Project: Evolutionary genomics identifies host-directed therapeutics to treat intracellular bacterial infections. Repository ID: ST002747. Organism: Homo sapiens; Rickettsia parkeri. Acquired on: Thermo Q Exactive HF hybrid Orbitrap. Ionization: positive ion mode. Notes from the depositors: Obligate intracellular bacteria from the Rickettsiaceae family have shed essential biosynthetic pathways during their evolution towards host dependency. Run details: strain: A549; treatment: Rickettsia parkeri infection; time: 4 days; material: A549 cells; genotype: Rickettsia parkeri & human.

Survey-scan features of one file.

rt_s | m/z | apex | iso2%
408 | 79.9897 | 3.8e5 | -
408 | 191.0893 | 2.3e5 | -
409 | 192.0957 | 9.5e5 | -
409 | 209.1221 | 5.8e5 | -
409 | 193.1024 | 3.5e5 | -
409 | 563.5233 | 3.1e5 | -
409 | 734.9941 | 2.8e5 | -
409 | 564.5218 | 2.3e5 | -
409 | 737.9902 | 1.2e6 | -
409 | 100.0759 | 8.6e5 | -
409 | 562.5247 | 2.8e5 | -
410 | 120.0808 | 2.5e6 | -
410 | 91.9664 | 2.7e5 | -
410 | 573.9879 | 2.6e5 | -
410 | 199.9697 | 2.3e5 | -
411 | 128.1310 | 1.2e6 | -
411 | 173.1301 | 4.1e5 | -
411 | 194.1175 | 2.8e5 | -
411 | 234.1255 | 2.3e5 | -
411 | 252.0454 | 1.9e6 | -
411 | 572.9894 | 3.3e5 | -
411 | 260.7607 | 2.7e5 | -
412 | 120.0808 | 1.0e6 | -
412 | 186.8282 | 7.7e5 | -
412 | 79.9897 | 7.4e5 | -
412 | 188.8255 | 6.0e5 | -
412 | 122.9245 | 3.0e5 | -
412 | 583.4542 | 2.3e5 | -
412 | 116.8908 | 1.1e6 | -
412 | 752.9283 | 1.1e6 | -
412 | 775.8548 | 5.4e5 | -
412 | 773.8577 | 4.1e5 | -
412 | 262.7579 | 3.2e5 | -
412 | 796.7843 | 2.3e5 | -
412 | 771.8603 | 2.3e5 | -
413 | 754.9254 | 1.3e6 | 83
413 | 777.8518 | 4.5e5 | -
413 | 779.8488 | 2.7e5 | -
413 | 253.0489 | 2.4e5 | -
413 | 733.9961 | 2.3e6 | -
413 | 730.0020 | 1.0e6 | -
413 | 758.9197 | 6.7e5 | -
413 | 750.9312 | 5.6e5 | -
413 | 79.9897 | 5.6e5 | -
413 | 760.9168 | 2.9e5 | -
413 | 728.0045 | 2.8e5 | -
413 | 358.9793 | 2.5e5 | -
413 | 584.4526 | 2.4e5 | -
413 | 731.9990 | 2.0e6 | -
413 | 735.9931 | 1.9e6 | -
413 | 739.9872 | 4.9e5 | -
413 | 574.9867 | 2.8e5 | -
415 | 132.1019 | 1.7e6 | -
415 | 86.0964 | 2.5e5 | -
415 | 340.0471 | 2.4e5 | -
416 | 112.8959 | 1.9e6 | -
416 | 158.1175 | 1.2e6 | -
416 | 338.0500 | 3.1e5 | -
416 | 714.0648 | 3.3e5 | -
416 | 552.0600 | 2.8e5 | -
416 | 553.0586 | 2.7e5 | -
416 | 112.0505 | 2.9e5 | -
416 | 88.0757 | 2.3e5 | -
417 | 244.0928 | 3.3e5 | -
419 | 214.1010 | 4.4e5 | -
419 | 106.0863 | 1.1e6 | -
419 | 252.0453 | 9.8e5 | -
419 | 77.0390 | 2.8e5 | -
420 | 214.0989 | 5.0e5 | -
420 | 336.6905 | 3.3e5 | -
420 | 186.8280 | 2.8e5 | -
420 | 260.7606 | 2.7e5 | -
420 | 338.6881 | 2.4e5 | -
421 | 100.0757 | 1.4e6 | -
421 | 134.0270 | 7.2e5 | -
421 | 262.7579 | 3.1e5 | -
421 | 188.8256 | 2.3e5 | -
421 | 113.1073 | 2.3e5 | -
421 | 100.1121 | 2.6e5 | -
422 | 206.1355 | 1.1e6 | -
422 | 242.0789 | 1.1e6 | -
422 | 102.0918 | 2.8e5 | -
422 | 447.2381 | 2.6e5 | -
422 | 145.0495 | 2.3e5 | -
422 | 77.0390 | 3.4e5 | -
423 | 205.1207 | 1.3e6 | -
423 | 192.1380 | 2.3e5 | -
423 | 85.0284 | 2.1e6 | -
423 | 258.1083 | 4.6e5 | -
423 | 196.1800 | 2.3e5 | -
424 | 214.0773 | 4.7e5 | -
424 | 186.0691 | 3.7e5 | -
425 | 119.0815 | 4.5e5 | -
425 | 243.1703 | 4.0e5 | -
425 | 106.0863 | 1.6e6 | -
426 | 313.0962 | 4.9e5 | -
426 | 428.2042 | 2.3e5 | -
427 | 141.1134 | 3.3e5 | -
427 | 186.1124 | 1.6e6 | -
427 | 102.1277 | 7.1e5 | -
427 | 214.1002 | 4.9e5 | -
427 | 79.9897 | 2.2e5 | -
428 | 136.0617 | 7.5e5 | -
428 | 114.0913 | 6.0e5 | -
428 | 130.0862 | 4.2e5 | -
428 | 162.0760 | 4.0e5 | -
428 | 146.1652 | 3.5e5 | -
428 | 149.0233 | 3.1e5 | -
429 | 114.0914 | 7.0e5 | -
429 | 263.0243 | 5.4e5 | -
429 | 217.1659 | 4.4e5 | -
429 | 95.0492 | 3.7e5 | -
429 | 142.5790 | 2.9e5 | -
430 | 130.0863 | 1.4e6 | 17
430 | 186.0759 | 1.1e6 | -
430 | 69.0699 | 8.4e5 | -
430 | 138.0550 | 6.4e5 | -
430 | 241.1118 | 5.3e5 | -
430 | 214.1015 | 4.8e5 | -
430 | 96.0444 | 3.2e5 | -
430 | 280.0741 | 2.9e5 | -
430 | 237.0864 | 2.7e5 | -
430 | 199.1807 | 2.2e5 | -
430 | 144.0654 | 4.0e5 | -
430 | 267.1550 | 2.7e5 | -
431 | 465.1690 | 2.8e5 | -
431 | 88.1121 | 2.6e5 | -
431 | 322.0546 | 1.5e6 | -
431 | 306.0806 | 4.0e5 | -
431 | 77.0389 | 3.1e5 | -
431 | 117.7260 | 3.4e5 | -
432 | 152.0566 | 1.7e6 | -
432 | 115.0866 | 1.3e6 | -
432 | 176.1392 | 1.3e6 | -
432 | 140.0681 | 1.0e6 | -
432 | 235.1649 | 7.9e5 | -
432 | 118.4476 | 7.6e5 | -
432 | 127.1427 | 2.4e5 | -
432 | 198.1765 | 2.4e5 | -
432 | 164.0917 | 2.2e5 | -
432 | 182.9851 | 2.7e6 | -
432 | 313.1432 | 7.3e5 | -
432 | 174.9533 | 2.6e5 | -
432 | 224.2006 | 2.3e5 | -
433 | 479.2611 | 1.6e6 | -
433 | 93.0738 | 5.3e5 | -
433 | 184.9855 | 3.3e5 | -
433 | 123.0553 | 1.7e6 | -
433 | 329.0050 | 3.9e5 | -
433 | 118.1113 | 3.8e5 | -
434 | 249.1266 | 2.2e6 | 5
434 | 144.1019 | 8.9e5 | -
434 | 119.0838 | 4.4e5 | -
434 | 283.1498 | 4.2e5 | -
434 | 77.0390 | 2.5e5 | -
435 | 86.0965 | 1.7e6 | -
435 | 237.1233 | 1.2e6 | -
435 | 88.0757 | 7.5e5 | -
435 | 158.1003 | 4.3e5 | -
435 | 72.0808 | 4.2e5 | -
435 | 175.0536 | 2.2e5 | -
435 | 100.0757 | 1.5e6 | -
435 | 114.0662 | 5.5e5 | -
435 | 306.1117 | 2.5e5 | -
436 | 62.0602 | 1.7e6 | -
436 | 206.1022 | 1.4e6 | -
436 | 141.9586 | 7.5e5 | -
436 | 327.0079 | 4.6e5 | -
436 | 314.0086 | 4.0e5 | -
436 | 138.9953 | 2.3e5 | -
437 | 469.2006 | 6.9e5 | -
437 | 182.1023 | 3.1e5 | -
437 | 203.0315 | 3.0e5 | -
437 | 467.1850 | 2.6e5 | -
437 | 114.0914 | 6.3e5 | -
438 | 419.2321 | 2.5e6 | 4
438 | 117.1023 | 4.1e5 | -
438 | 187.0576 | 3.9e5 | -
438 | 100.0759 | 1.4e6 | -
438 | 89.0709 | 8.6e5 | -
438 | 401.2506 | 4.9e5 | -
438 | 90.0550 | 2.4e5 | -
440 | 72.0444 | 4.7e5 | -
440 | 116.0706 | 4.7e5 | -
440 | 172.9563 | 7.9e5 | -
442 | 133.0318 | 2.5e6 | 5
442 | 104.0528 | 8.1e5 | -
442 | 130.1590 | 6.4e5 | -
442 | 114.0662 | 5.8e5 | -
442 | 122.0811 | 5.0e5 | -
442 | 148.0426 | 3.7e5 | -
442 | 300.1918 | 3.0e5 | -
442 | 189.0870 | 2.8e5 | -
442 | 227.0427 | 2.6e5 | -
442 | 86.0600 | 2.4e5 | -
442 | 271.0746 | 2.3e5 | -
442 | 102.0550 | 2.3e5 | -
442 | 123.0553 | 1.9e6 | -
442 | 106.0863 | 1.3e6 | -
442 | 141.0819 | 1.2e6 | -
442 | 138.0549 | 1.0e6 | -
442 | 157.1022 | 9.6e5 | -
442 | 88.0757 | 8.4e5 | -
442 | 112.1030 | 5.2e5 | -
442 | 74.0601 | 5.2e5 | -
442 | 322.1066 | 3.3e5 | -
442 | 121.9662 | 2.9e5 | -
442 | 141.0738 | 2.3e5 | -
443 | 146.0924 | 1.3e6 | -
443 | 103.9556 | 3.2e5 | -
443 | 255.0974 | 1.6e6 | -
443 | 214.1016 | 4.0e5 | -
443 | 304.8939 | 3.2e5 | -
444 | 203.0527 | 4.5e5 | -
444 | 286.1871 | 2.3e5 | -
445 | 194.0222 | 5.7e5 | -
445 | 202.0723 | 4.4e5 | -
445 | 424.2527 | 3.1e5 | -
445 | 513.2383 | 2.3e5 | -
445 | 141.0659 | 2.3e5 | -
446 | 74.0964 | 1.6e6 | -
446 | 401.2868 | 7.0e5 | -
446 | 184.0580 | 4.6e5 | -
446 | 423.2687 | 3.6e5 | -
446 | 103.1229 | 3.1e5 | -
446 | 445.2506 | 2.4e5 | -
446 | 168.0995 | 6.2e5 | -
446 | 77.0390 | 2.4e5 | -
446 | 214.1016 | 3.1e5 | -
448 | 219.1547 | 3.1e5 | -
448 | 312.0664 | 2.4e5 | -
448 | 216.9227 | 1.9e6 | -
448 | 80.9479 | 1.3e6 | -
448 | 771.8537 | 5.2e5 | -
448 | 90.9614 | 6.6e5 | -
448 | 420.8848 | 4.6e5 | -
448 | 216.1360 | 2.3e5 | -
449 | 341.1389 | 8.5e5 | -
449 | 218.9198 | 5.7e5 | -
449 | 352.8975 | 4.8e5 | -
449 | 737.3582 | 4.2e5 | -
449 | 704.8671 | 2.8e5 | -
449 | 220.1672 | 2.4e5 | -
449 | 82.9449 | 5.0e5 | -
449 | 805.3453 | 4.0e5 | -
450 | 218.1514 | 2.1e6 | -
450 | 668.8696 | 1.6e6 | -
450 | 872.8317 | 8.3e5 | -
450 | 284.9102 | 4.6e5 | -
450 | 62.9864 | 2.9e5 | -
450 | 304.0587 | 2.0e6 | -
450 | 296.9430 | 7.7e5 | -
450 | 90.7300 | 5.1e5 | -
450 | 107.7265 | 3.5e5 | -
450 | 335.1253 | 2.8e5 | -
451 | 372.0463 | 1.1e6 | -
451 | 157.0835 | 8.5e5 | -
451 | 171.0990 | 3.4e5 | -
451 | 90.7317 | 3.3e5 | -
451 | 107.7288 | 2.8e5 | -
451 | 600.8821 | 9.5e5 | -
451 | 771.3520 | 5.1e5 | -
452 | 736.8569 | 1.6e6 | -
452 | 185.1147 | 1.1e6 | -
452 | 300.1165 | 3.8e5 | -
452 | 839.3389 | 3.5e5 | -
452 | 635.3771 | 3.4e5 | -
452 | 248.1493 | 3.0e5 | -
452 | 804.8444 | 1.4e6 | -
452 | 160.9682 | 8.6e5 | -
452 | 277.0978 | 7.3e5 | -
452 | 703.8665 | 7.1e5 | -
452 | 73.7333 | 4.5e5 | -
452 | 703.3646 | 4.4e5 | -
452 | 873.3321 | 3.1e5 | -
453 | 601.3841 | 2.6e5 | -
454 | 298.0969 | 4.9e5 | -
454 | 84.0444 | 2.5e5 | -
454 | 99.2896 | 2.4e5 | -
454 | 227.9156 | 2.4e5 | -
455 | 199.9906 | 2.9e5 | -
456 | 116.0706 | 3.6e5 | -
456 | 294.9191 | 3.1e5 | -
456 | 410.0019 | 3.1e5 | -
456 | 159.9674 | 2.2e6 | -
456 | 295.9422 | 2.1e6 | -
456 | 226.9619 | 2.1e6 | -
456 | 342.0147 | 9.7e5 | -
456 | 274.0271 | 8.8e5 | -
456 | 226.8891 | 6.2e5 | -
456 | 140.0681 | 6.1e5 | -
456 | 259.1779 | 5.2e5 | -
456 | 669.3710 | 5.2e5 | -
456 | 227.0109 | 4.5e5 | -
456 | 130.0499 | 3.6e5 | -
456 | 73.7347 | 3.5e5 | -
457 | 226.9760 | 3.2e5 | -
457 | 65.0129 | 3.2e5 | -
457 | 498.9230 | 2.3e5 | -
457 | 105.0424 | 2.1e6 | -
459 | 90.9829 | 4.6e5 | -
459 | 90.9613 | 5.1e5 | -
461 | 226.0449 | 8.2e5 | -
461 | 129.1386 | 4.5e5 | -
461 | 362.0196 | 2.5e5 | -
461 | 182.0811 | 5.2e5 | -
461 | 227.0164 | 4.3e5 | -
462 | 90.9739 | 1.4e6 | -
462 | 227.9153 | 2.6e5 | -
462 | 225.9931 | 2.6e5 | -
462 | 118.0862 | 1.2e6 | -
464 | 90.9924 | 6.3e5 | -
464 | 189.1344 | 5.2e5 | -
464 | 64.0251 | 2.6e5 | -
466 | 139.0978 | 2.4e6 | -
466 | 322.1023 | 1.5e6 | -
466 | 873.3321 | 2.8e5 | -
466 | 226.8904 | 4.6e5 | -
466 | 298.0248 | 3.0e5 | -
466 | 362.0196 | 2.8e5 | -
466 | 294.9582 | 2.4e5 | -
466 | 230.0374 | 2.3e5 | -
467 | 390.0897 | 4.8e5 | -
467 | 323.1058 | 2.4e5 | -
467 | 119.0896 | 2.3e5 | -
467 | 300.1205 | 6.0e5 | -
468 | 90.9614 | 4.7e5 | -
468 | 90.9928 | 5.5e5 | -
468 | 203.1389 | 4.2e5 | -
468 | 80.1310 | 3.0e5 | -
468 | 233.1493 | 2.7e5 | -
468 | 226.8862 | 3.6e5 | -
469 | 324.0928 | 4.7e5 | -
469 | 162.0500 | 1.5e6 | -
469 | 162.1040 | 4.3e5 | -
469 | 227.0108 | 2.9e5 | -
469 | 64.0138 | 2.9e5 | -
470 | 170.1003 | 5.9e5 | -
470 | 302.1110 | 5.8e5 | -
470 | 126.1364 | 1.4e6 | -
470 | 308.0868 | 4.0e5 | -
470 | 392.0802 | 3.3e5 | -
470 | 215.1391 | 2.5e5 | -
471 | 229.1546 | 1.4e6 | -
471 | 267.0884 | 8.3e5 | -
471 | 72.0808 | 8.1e5 | -
471 | 189.1232 | 6.8e5 | -
471 | 228.0218 | 6.4e5 | -
471 | 252.0771 | 4.7e5 | -
471 | 233.0872 | 3.4e5 | -
471 | 87.0440 | 2.7e5 | -
471 | 242.1577 | 2.3e5 | -
471 | 163.1095 | 2.3e5 | -
471 | 187.1131 | 1.8e6 | -
471 | 104.0706 | 1.2e6 | -
471 | 262.1282 | 1.0e6 | -
471 | 169.9858 | 9.4e5 | -
471 | 144.1019 | 7.1e5 | -
471 | 174.0136 | 5.4e5 | -
471 | 273.0554 | 5.2e5 | -
471 | 309.9883 | 4.7e5 | -
471 | 242.0009 | 4.6e5 | -
471 | 252.0821 | 4.3e5 | -
471 | 220.0193 | 3.9e5 | -
471 | 271.0399 | 3.8e5 | -
471 | 296.0091 | 3.3e5 | -
471 | 255.1005 | 3.0e5 | -
471 | 237.9732 | 2.7e5 | -
471 | 179.0450 | 2.4e5 | -
472 | 294.9304 | 3.6e5 | -
472 | 373.9474 | 2.2e5 | -
472 | 305.9604 | 2.9e5 | -
472 | 310.1761 | 2.3e5 | -
473 | 241.1545 | 1.5e6 | -
473 | 811.3917 | 1.3e6 | -
473 | 126.0219 | 8.5e5 | -
473 | 203.0526 | 7.8e5 | -
473 | 280.1288 | 7.7e5 | -
473 | 485.1778 | 5.5e5 | -
473 | 225.0345 | 5.2e5 | -
473 | 274.0853 | 5.2e5 | -
473 | 148.0038 | 4.7e5 | -
473 | 451.1843 | 3.8e5 | -
473 | 165.9909 | 3.6e5 | -
473 | 220.1003 | 2.4e5 | -
473 | 230.0957 | 2.3e5 | -
473 | 245.1063 | 3.0e5 | -
473 | 178.0862 | 2.3e5 | -
474 | 417.1904 | 1.1e6 | -
474 | 219.1338 | 1.1e6 | -
474 | 368.1616 | 6.8e5 | -
474 | 812.3941 | 5.2e5 | -
474 | 424.2529 | 4.8e5 | -
474 | 789.4096 | 3.1e5 | -
474 | 447.1400 | 3.0e5 | -
474 | 691.3517 | 2.8e5 | -
474 | 263.0976 | 2.7e5 | -
474 | 331.0851 | 2.4e5 | -
474 | 74.0964 | 1.6e6 | -
474 | 413.1463 | 5.7e5 | -
